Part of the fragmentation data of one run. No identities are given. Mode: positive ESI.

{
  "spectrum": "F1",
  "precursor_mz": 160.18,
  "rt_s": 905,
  "msms": [[160.1815, 13], [126.1280, 12], [72.0811, 100], [50.8418, 2]]
}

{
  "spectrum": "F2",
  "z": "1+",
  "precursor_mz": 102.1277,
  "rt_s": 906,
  "msms": [[102.1282, 100], [100.1125, 1], [74.0965, 40], [72.0806, 6], [61.0398, 3], [58.0652, 17], [57.0701, 2], [57.0451, 1]]
}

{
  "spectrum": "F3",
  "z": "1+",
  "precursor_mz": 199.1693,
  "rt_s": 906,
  "msms": [[181.0712, 3], [111.1165, 67], [69.0701, 100], [57.0701, 2], [55.0545, 18], [53.0023, 11]]
}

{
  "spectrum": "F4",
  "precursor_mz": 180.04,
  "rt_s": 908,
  "msms": [[116.0024, 19], [113.0431, 5], [105.0335, 24], [92.8779, 4], [84.9328, 5], [70.0300, 4], [56.9652, 100]]
}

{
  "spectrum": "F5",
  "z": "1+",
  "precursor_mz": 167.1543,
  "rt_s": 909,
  "msms": [[167.1543, 100], [139.1234, 15], [138.1157, 8], [126.1280, 3], [125.1077, 18], [124.1117, 6], [124.0986, 3], [123.0914, 12], [122.0960, 7], [111.0910, 4], [98.0962, 8], [97.0758, 3], [96.0810, 2], [70.0652, 13]]
}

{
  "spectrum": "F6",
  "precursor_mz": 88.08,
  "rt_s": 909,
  "msms": [[71.0686, 11], [71.0493, 4], [70.0651, 100], [60.0810, 3], [53.0390, 4], [53.0023, 3]]
}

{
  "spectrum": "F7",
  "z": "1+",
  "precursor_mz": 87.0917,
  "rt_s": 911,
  "msms": [[87.0913, 18], [70.0651, 100], [58.0656, 6], [53.0390, 12]]
}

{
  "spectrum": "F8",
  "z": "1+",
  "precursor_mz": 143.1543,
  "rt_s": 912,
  "msms": [[143.1545, 8], [126.0917, 2], [100.1116, 87], [98.0961, 6], [98.0602, 2], [86.0962, 37], [72.0806, 100], [58.0653, 28], [56.0498, 6], [55.0544, 21]]
}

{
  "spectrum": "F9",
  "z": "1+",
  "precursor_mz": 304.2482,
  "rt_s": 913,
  "msms": [[199.1685, 13], [111.1164, 100], [83.0859, 2], [69.0700, 74], [55.0544, 13], [53.0024, 4]]
}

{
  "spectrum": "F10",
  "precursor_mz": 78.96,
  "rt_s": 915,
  "msms": [[63.9978, 100], [62.0185, 6], [61.6357, 3], [61.0109, 22], [55.7813, 2], [52.0186, 7]]
}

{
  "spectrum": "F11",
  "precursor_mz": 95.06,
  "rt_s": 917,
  "msms": [[95.0601, 88], [72.0666, 5], [72.0370, 4], [68.0497, 9], [54.0344, 36], [53.9978, 100], [52.0282, 4]]
}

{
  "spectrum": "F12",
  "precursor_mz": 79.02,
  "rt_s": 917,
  "msms": [[79.0212, 96], [63.9977, 100], [62.9900, 4], [61.0109, 27], [56.7614, 2], [52.0186, 11], [50.6201, 2]]
}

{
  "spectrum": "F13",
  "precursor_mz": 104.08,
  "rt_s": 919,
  "msms": [[104.0814, 100], [87.0550, 21], [62.0603, 95], [58.0651, 22]]
}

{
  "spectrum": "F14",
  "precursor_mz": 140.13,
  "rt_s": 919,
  "msms": [[140.1262, 100], [112.0950, 10], [111.0920, 6], [99.0999, 6], [98.9840, 11], [97.0766, 5], [75.0382, 6], [71.0686, 8], [70.0650, 6], [65.9308, 5], [55.9469, 5]]
}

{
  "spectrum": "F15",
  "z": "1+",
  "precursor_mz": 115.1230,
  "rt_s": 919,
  "msms": [[115.1231, 4], [98.0961, 5], [74.0965, 42], [72.0805, 100], [58.0651, 3], [57.0576, 6], [55.0544, 32]]
}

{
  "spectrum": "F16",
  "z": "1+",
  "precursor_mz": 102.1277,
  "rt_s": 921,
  "msms": [[102.1273, 100], [74.0965, 24], [72.0806, 6], [61.0398, 1], [58.0653, 15], [57.0701, 2], [57.0448, 1]]
}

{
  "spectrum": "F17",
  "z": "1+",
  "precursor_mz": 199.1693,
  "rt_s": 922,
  "msms": [[179.1295, 3], [174.0424, 2], [111.1164, 60], [83.0852, 3], [70.0656, 2], [69.0700, 100], [67.0545, 2], [57.0701, 2], [55.0547, 10], [53.0023, 9]]
}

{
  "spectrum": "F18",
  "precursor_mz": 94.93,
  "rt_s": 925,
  "msms": [[94.9293, 100], [68.0497, 6], [54.0339, 20], [53.9979, 46]]
}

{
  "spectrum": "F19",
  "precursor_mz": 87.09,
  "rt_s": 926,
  "msms": [[87.0920, 17], [70.0651, 100], [58.0651, 7], [53.0390, 12]]
}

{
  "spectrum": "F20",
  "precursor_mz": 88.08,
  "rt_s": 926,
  "msms": [[71.0685, 10], [71.0492, 3], [70.0650, 100], [64.9810, 2], [58.0827, 2], [53.0023, 3]]
}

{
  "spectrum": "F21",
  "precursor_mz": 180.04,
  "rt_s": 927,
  "msms": [[116.0024, 19], [105.0335, 6], [97.9911, 7], [56.9652, 100]]
}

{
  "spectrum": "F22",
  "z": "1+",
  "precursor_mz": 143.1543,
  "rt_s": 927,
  "msms": [[143.1544, 5], [126.0919, 17], [114.1155, 2], [100.1117, 88], [98.0961, 7], [98.0600, 10], [86.0962, 34], [72.0806, 100], [70.0650, 6], [58.0652, 25], [56.0498, 6], [55.0545, 18]]
}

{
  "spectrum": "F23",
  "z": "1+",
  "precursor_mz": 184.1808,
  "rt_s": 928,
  "msms": [[184.1797, 26], [142.8350, 4], [141.1387, 15], [139.1233, 8], [113.1069, 91], [98.0962, 33], [97.0757, 16], [96.0810, 23], [84.0810, 6], [72.0806, 100], [70.0650, 36], [58.0651, 5], [56.0498, 5]]
}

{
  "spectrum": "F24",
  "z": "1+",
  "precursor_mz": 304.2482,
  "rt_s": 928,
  "msms": [[199.1688, 12], [111.1166, 100], [83.0852, 3], [69.0701, 75], [55.0545, 13], [53.0024, 6]]
}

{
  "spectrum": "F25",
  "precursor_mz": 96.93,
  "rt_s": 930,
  "msms": [[96.9280, 100], [70.0650, 33], [69.0450, 14]]
}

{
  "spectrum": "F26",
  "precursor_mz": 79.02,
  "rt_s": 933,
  "msms": [[79.0213, 100], [69.9212, 2], [63.9978, 79], [62.0185, 4], [61.0110, 17], [52.0186, 4]]
}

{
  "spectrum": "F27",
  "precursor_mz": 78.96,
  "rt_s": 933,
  "msms": [[63.9978, 100], [62.9900, 3], [62.0185, 5], [61.0110, 22], [52.0186, 5]]
}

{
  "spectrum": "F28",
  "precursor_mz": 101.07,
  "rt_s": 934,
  "msms": [[101.0714, 4], [94.9741, 3], [92.8932, 3], [60.0444, 13], [59.0607, 100]]
}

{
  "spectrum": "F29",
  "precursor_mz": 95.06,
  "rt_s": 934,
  "msms": [[95.0603, 85], [68.0497, 11], [54.0342, 35], [53.9979, 100]]
}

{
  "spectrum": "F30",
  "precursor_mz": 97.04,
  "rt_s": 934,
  "msms": [[97.0395, 90], [80.8886, 49], [70.0650, 100], [69.0450, 56]]
}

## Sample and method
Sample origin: Homo sapiens
Acquired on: Q Exactive
This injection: material: urine; extract: chloroform/methanol/water (1:3:1); clinical group: resistant hypertension patients; smoking: ExSmoker; method: pHILIC, Q Exactive, positive mode MS/MS
Data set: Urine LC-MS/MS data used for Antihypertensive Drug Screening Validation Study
